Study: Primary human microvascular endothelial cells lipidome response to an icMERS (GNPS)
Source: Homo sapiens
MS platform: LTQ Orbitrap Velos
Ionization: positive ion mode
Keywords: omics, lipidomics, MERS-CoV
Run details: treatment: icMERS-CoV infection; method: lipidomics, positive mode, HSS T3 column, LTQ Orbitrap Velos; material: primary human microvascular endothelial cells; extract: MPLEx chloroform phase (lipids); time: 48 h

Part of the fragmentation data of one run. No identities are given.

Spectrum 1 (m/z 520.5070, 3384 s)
mz,intensity
503.521,100
264.318,97
265.274,68
502.590,43
491.532,18
282.295,10
283.286,7
490.512,6
465.342,6
256.298,5
252.297,2
247.258,2
151.188,2
253.316,1
504.363,1

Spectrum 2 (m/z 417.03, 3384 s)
mz,intensity
329.002,100
399.377,53
123.150,29
361.343,16
151.088,14
330.029,14
327.956,14
153.189,13
333.340,13
401.306,11
347.041,11
137.105,9
375.462,8
263.275,8
327.150,8
359.399,8
360.382,8
163.130,7

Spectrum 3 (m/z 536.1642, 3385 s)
mz,intensity
281.051,100
299.062,79
415.036,57
149.045,53
344.976,18
341.018,16
221.084,15
147.066,14
223.063,13
359.028,13
326.966,12
167.055,8
239.095,5
225.043,4
503.107,3
355.070,3
297.083,2
207.033,1

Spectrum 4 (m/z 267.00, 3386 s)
mz,intensity
227.174,100
210.784,99
107.982,96

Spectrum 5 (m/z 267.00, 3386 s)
mz,intensity
249.281,100
123.166,21
155.144,16
250.305,14
169.156,11
211.103,11
137.101,11
203.175,9
193.135,8
207.140,7
127.126,7
165.163,6
175.187,5
224.192,4
189.212,4
247.148,4
221.244,4
141.176,4

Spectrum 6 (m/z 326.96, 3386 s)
mz,intensity
311.940,100

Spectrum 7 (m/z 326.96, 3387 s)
mz,intensity
251.113,100
309.275,70
308.251,22
205.224,18
284.334,18
283.338,16
175.078,13
271.217,13
191.197,13
267.332,11
310.328,10
265.220,10
239.277,9
294.162,9
243.236,8
153.037,8
201.219,8
183.214,7

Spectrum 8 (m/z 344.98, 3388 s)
mz,intensity
327.267,100
201.188,32
233.278,31
315.805,20
177.154,20
287.260,18
191.247,17
271.255,16
289.683,15
330.317,15
302.269,12
259.235,9
329.031,9
247.267,9
187.241,9
193.238,8
143.163,7
267.135,7

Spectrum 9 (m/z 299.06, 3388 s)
mz,intensity
294.311,100
148.060,83
122.036,82
250.009,82

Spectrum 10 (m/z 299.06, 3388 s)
mz,intensity
281.297,100
253.303,67
263.221,60
282.251,60
243.192,60
257.062,29
264.059,23
239.280,23
237.270,15
215.247,13
230.272,13
149.085,12
155.025,12
223.080,12
240.252,10
114.135,10
110.938,9
97.089,7

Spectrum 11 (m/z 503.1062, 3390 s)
mz,intensity
264.268,100
149.045,84
281.051,71
299.062,56
415.036,42
344.976,35
376.321,31
326.965,24
147.066,23
236.201,22
221.084,21
341.017,19
265.271,18
359.028,14
110.060,12
167.055,11
377.325,8
239.095,7

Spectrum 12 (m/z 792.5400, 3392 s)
mz,intensity
184.073,100
651.534,20
311.294,12
227.201,11
125.000,4
95.085,3
283.263,3
255.232,3
607.557,3
341.305,3
131.086,3
91.054,2
109.101,2
119.086,2
105.070,2
117.070,2
93.070,1
354.279,1

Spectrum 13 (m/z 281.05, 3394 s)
mz,intensity
207.106,100
263.255,81
206.227,61
205.137,45
151.100,23
150.133,17
264.330,14
235.179,14
149.081,9
267.021,9
253.217,8
251.236,7
245.218,7
221.270,5
171.029,5
223.082,5
182.116,4
137.137,4

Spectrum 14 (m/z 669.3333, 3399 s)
mz,intensity
652.255,100
295.283,83
340.015,29
277.288,9
650.870,5
613.584,4
649.824,2
179.214,1
312.358,1
151.162,1
612.501,1
293.935,1

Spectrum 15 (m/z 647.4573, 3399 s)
mz,intensity
535.333,100
591.396,78
647.460,16
479.271,4

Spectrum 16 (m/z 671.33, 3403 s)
mz,intensity
654.166,100
295.318,62
297.333,35
296.286,19
342.107,13
340.089,11
652.648,9
341.045,5
614.531,3
654.920,2
165.207,2
139.007,1
273.304,1

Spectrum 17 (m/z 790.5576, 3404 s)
mz,intensity
184.073,100
185.077,38
186.078,35
187.081,8
125.000,5
127.004,1
731.499,1
262.258,1

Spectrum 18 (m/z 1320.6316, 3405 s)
mz,intensity
810.659,100
1117.901,48
629.632,35
1116.912,31
811.653,27
955.945,24
954.800,18
613.696,18
630.575,15
782.449,15
1302.982,15
611.685,11
628.540,10
953.942,9
792.861,9
1115.860,8
1240.419,8
612.538,8

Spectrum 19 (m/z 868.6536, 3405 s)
mz,intensity
184.073,100
683.597,19
307.263,18
309.278,15
246.089,12
504.342,9
97.101,7
311.293,4
95.086,4
109.102,4
125.001,4
185.079,3
241.030,3
314.984,3
256.117,3
546.975,3
273.848,3
864.513,2

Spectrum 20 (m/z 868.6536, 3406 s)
mz,intensity
683.694,100
810.724,71
851.787,38
369.443,29
850.647,17
311.353,15
809.664,12
808.795,11
427.344,10
309.369,10
504.349,6
586.359,6
307.312,6
184.112,5
246.075,3
756.818,2
291.280,2
770.929,2

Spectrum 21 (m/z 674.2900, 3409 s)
mz,intensity
656.647,100
655.637,55
657.386,40
364.302,29
615.803,14
296.364,14
298.310,11
638.680,11
637.807,10
392.418,9
614.724,9
297.279,8
627.495,7
311.247,6
342.017,6
616.707,6
465.365,5
618.622,5

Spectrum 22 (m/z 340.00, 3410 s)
mz,intensity
340.005,100
276.043,22
130.991,14
196.983,4
218.986,2
104.016,2
263.012,2
121.019,1
216.989,1
105.024,1
124.022,1
230.021,1
168.989,1
118.991,1
91.008,1
309.994,1

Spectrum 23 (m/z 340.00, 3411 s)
mz,intensity
276.141,100
263.158,32
218.981,17
104.086,8
197.072,7
124.143,6
321.299,4
280.172,3
163.180,3
323.386,3
279.311,3
217.197,2
169.087,2
147.010,2
153.123,2
304.667,2
227.227,2
254.306,2

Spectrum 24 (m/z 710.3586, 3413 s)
mz,intensity
264.269,100
283.263,19
252.267,14
266.286,14
267.289,12
123.117,10
463.903,9
420.389,7
255.122,7
133.942,7
500.363,6
368.313,6
106.853,5
336.152,5
136.874,5

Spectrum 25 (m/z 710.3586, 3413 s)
mz,intensity
692.686,100
530.603,64
264.259,51
653.611,40
654.529,39
691.710,35
693.547,29
667.653,23
548.548,23
532.547,22
675.600,17
649.710,17
674.695,16
678.341,16
651.835,13
313.307,13
652.637,13
664.708,12

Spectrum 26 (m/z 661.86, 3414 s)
mz,intensity
605.375,100
549.312,53
493.250,10

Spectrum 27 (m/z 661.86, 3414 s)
mz,intensity
605.471,100
606.431,34
549.378,13
550.402,4
643.694,4

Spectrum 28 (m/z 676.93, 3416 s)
mz,intensity
308.294,100
184.073,58
621.422,49
369.348,41
349.157,23
165.880,22
346.699,21
279.986,21
173.067,21
606.441,21
425.489,21
574.543,20
572.432,19
241.794,19
106.989,19
207.829,18

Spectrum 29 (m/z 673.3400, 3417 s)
mz,intensity
656.425,100
655.744,78
297.293,46
296.354,32
342.106,17
654.691,13
512.549,11
343.089,8
585.457,5
615.650,4
525.512,4
657.913,3
599.653,3
511.599,3
637.656,3
617.430,3
627.638,3
613.631,3

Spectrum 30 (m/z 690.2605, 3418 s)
mz,intensity
634.424,100
633.467,76
672.661,69
671.653,47
549.589,35
184.043,20
629.640,18
568.461,13
443.156,12
567.428,11
444.271,11
673.513,10
630.702,9
577.306,9
366.309,9
365.337,8
578.415,8
499.342,8

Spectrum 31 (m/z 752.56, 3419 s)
mz,intensity
611.577,100
390.323,20
364.300,14
365.296,14
734.664,12
392.337,9
366.293,7
389.375,7
391.307,6
363.335,6
388.307,5
612.180,3
387.329,3
184.090,3
361.391,3
393.323,2
368.383,2
362.314,2

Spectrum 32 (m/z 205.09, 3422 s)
mz,intensity
205.088,100
149.133,65
135.117,40
113.968,28

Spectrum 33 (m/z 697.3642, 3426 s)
mz,intensity
679.722,100
680.600,53
678.627,33
641.533,29
283.300,23
662.716,18
661.831,14
640.699,12
599.561,10
651.684,9
340.268,8
638.828,7
639.745,7
573.669,7
571.538,7
311.753,6
636.530,6
284.343,6

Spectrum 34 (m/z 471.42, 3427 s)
mz,intensity
201.121,100
173.120,27
415.397,8
219.149,8
453.480,6
243.188,5
145.108,3
202.130,3
359.307,3
452.516,3
204.166,2
217.209,2
429.337,2
203.159,2
135.023,2
407.454,1
261.279,1
271.242,1

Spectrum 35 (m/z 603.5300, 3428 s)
mz,intensity
603.534,100
265.253,21
95.085,11
109.101,9
135.117,8
121.101,8
97.101,7
247.242,7
149.133,5
123.117,5
111.117,4
151.148,3
137.133,3
163.148,2
165.164,2
107.085,2
93.070,2
153.127,1

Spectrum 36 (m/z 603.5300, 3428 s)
mz,intensity
265.279,100
585.640,52
321.325,22
247.246,21
529.553,17
584.669,9
135.102,9
547.542,7
151.161,6
149.113,6
567.641,5
163.149,5
165.212,4
586.602,3
263.237,3
191.173,3
153.113,3
193.211,3

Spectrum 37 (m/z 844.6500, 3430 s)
mz,intensity
184.073,100
309.279,92
281.247,88
659.595,10
125.000,3
198.185,2
307.263,2
325.273,1
261.101,1
703.559,1
135.116,1
97.101,1
95.085,1
104.107,1
262.120,1

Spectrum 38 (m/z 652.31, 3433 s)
mz,intensity
283.262,100
634.689,46
635.586,18
509.323,12
633.748,10
297.308,9
596.477,8
295.259,5
592.359,5
339.991,4
594.740,4
255.172,3
595.740,3
341.310,3
296.339,3
616.680,3
589.669,2
536.527,2

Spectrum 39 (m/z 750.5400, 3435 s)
mz,intensity
184.073,100
185.077,25
387.289,18
186.078,8
364.262,5
266.284,3
125.000,3
119.085,2
359.256,1
91.054,1
93.070,1

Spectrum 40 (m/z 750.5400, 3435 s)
mz,intensity
364.279,100
387.311,39
184.061,25
732.597,20
392.311,18
390.292,8
185.087,6
266.326,5
359.290,4
609.586,3
186.063,2
361.328,2
388.026,1

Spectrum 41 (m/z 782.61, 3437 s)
mz,intensity
184.054,100
641.616,45
723.540,39
599.544,7
627.683,3
440.532,3
764.747,3
739.557,2
705.621,1
496.561,1
763.803,1
706.664,1
441.532,1
338.318,1
337.318,1
765.723,1

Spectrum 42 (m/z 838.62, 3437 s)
mz,intensity
184.015,100
653.542,26
185.019,17
440.484,6
186.024,5
820.783,3
398.437,2
778.779,1
779.585,1
740.658,1

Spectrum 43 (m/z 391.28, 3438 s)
mz,intensity
149.004,100
279.136,87
113.087,26
167.000,22
373.369,16
261.051,15
71.095,10
292.264,4
293.319,2
321.329,2
123.142,2
333.366,2
279.907,1
317.313,1
137.151,1
233.076,1
289.286,1
125.130,1

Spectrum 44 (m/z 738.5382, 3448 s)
mz,intensity
280.300,100
361.273,59
119.085,50
378.277,44
91.054,42
133.101,36
93.070,34
105.070,34
95.085,33
129.055,32
203.179,29
121.101,27
107.085,23
500.394,22
147.117,20
131.085,19
117.070,19
109.101,15

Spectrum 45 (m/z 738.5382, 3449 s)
mz,intensity
378.284,100
361.298,26
720.634,17
378.941,2
597.559,2
280.327,2
500.447,2
614.632,1
364.367,1

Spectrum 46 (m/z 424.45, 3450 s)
mz,intensity
406.436,100
407.358,33
270.226,21
340.364,20
366.383,19
369.331,18
388.479,18
368.406,16
326.375,12

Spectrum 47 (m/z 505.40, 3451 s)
mz,intensity
487.528,100
489.510,45
418.465,41
490.490,21
419.448,17
449.363,12
486.528,9
151.142,7
469.380,7
123.109,7
431.484,7
459.491,7
488.651,6
337.309,6
295.285,6
140.084,6
447.383,6
365.398,6

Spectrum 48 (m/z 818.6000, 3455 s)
mz,intensity
184.031,100
759.541,100
633.605,36
550.322,18
677.711,12
647.422,12
775.607,6
800.730,5
635.666,3
801.767,3
632.625,3
508.399,3
760.655,3
677.086,2
631.703,2
464.410,1
634.423,1

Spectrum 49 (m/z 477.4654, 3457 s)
mz,intensity
460.455,100
459.477,41
394.391,17
352.354,13
338.339,13
380.376,13
366.408,11
337.346,11
351.369,10
324.350,10
442.490,10
393.426,10
323.327,10
408.403,10
365.399,9
295.241,9
309.291,9
422.412,9

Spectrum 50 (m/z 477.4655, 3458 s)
mz,intensity
137.132,100
109.101,96
123.117,93
95.085,69
183.138,55
151.148,47
97.101,42
111.117,41
477.460,32
165.164,32
459.456,31
179.179,28
113.060,28
165.127,25
141.091,22
179.143,20
207.174,19
137.096,18

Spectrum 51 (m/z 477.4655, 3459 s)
mz,intensity
459.459,100
393.382,20
351.346,17
337.333,17
379.387,15
323.337,15
309.267,14
295.245,13
365.362,13
441.473,12
407.413,11
281.266,11
421.399,10
267.270,8
253.229,7
239.197,7
165.173,6
333.358,6

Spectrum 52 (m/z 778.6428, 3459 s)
mz,intensity
637.590,100
390.305,59
421.394,54
392.290,43
391.285,42
760.629,32
403.403,29
389.301,21
388.278,18
439.397,17
720.632,16
387.292,12
593.596,9
184.083,8
743.704,7
761.736,6
385.437,6
393.271,6

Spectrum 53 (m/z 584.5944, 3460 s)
mz,intensity
584.598,100
528.367,64
296.331,41
482.493,39
496.509,37
468.477,33
510.524,27
566.588,22
472.305,15
454.462,14
524.540,12
299.318,11
422.472,9
436.488,8
527.365,8
450.504,8
408.456,7
284.295,7

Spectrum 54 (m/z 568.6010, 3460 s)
mz,intensity
568.602,100
296.331,14
550.592,13
312.326,13
551.596,3
297.335,3
549.580,2
300.326,2
313.330,2
311.314,2
532.582,2
310.311,1
298.311,1
268.300,1
340.358,1
282.316,1
280.300,1
301.329,1

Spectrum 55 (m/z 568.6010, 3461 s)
mz,intensity
550.669,100
551.603,45
312.384,11
549.722,9
532.635,8
512.326,6
533.558,6
297.368,3

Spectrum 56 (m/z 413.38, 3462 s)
mz,intensity
395.416,100
396.407,18
159.117,14
297.170,13
227.161,10
331.298,10
255.279,9
313.282,9
231.157,6
215.267,6
273.276,5
147.140,5
394.450,5
163.104,5
301.264,4
187.151,4
173.193,4
217.202,4

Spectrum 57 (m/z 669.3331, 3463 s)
mz,intensity
652.273,100
295.287,77
340.016,28
277.309,14
651.057,12
613.443,3
650.175,2
151.192,2
181.115,2
351.371,1

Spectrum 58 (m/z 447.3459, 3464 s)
mz,intensity
289.108,100
141.128,81
307.237,32
99.094,18
149.084,7
429.511,5
83.117,2
167.122,2
287.225,2

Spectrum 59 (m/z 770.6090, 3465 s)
mz,intensity
629.589,100
184.088,49
710.605,12
711.606,6
630.323,2
709.679,1

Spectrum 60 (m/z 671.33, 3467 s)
mz,intensity
654.164,100
295.241,22
638.141,15
297.337,11
652.959,11
296.268,9
342.066,7
340.085,7
654.924,7
416.268,4
615.613,3
545.578,3
475.459,3
524.516,3
281.182,3
639.340,3
614.627,2
425.290,2
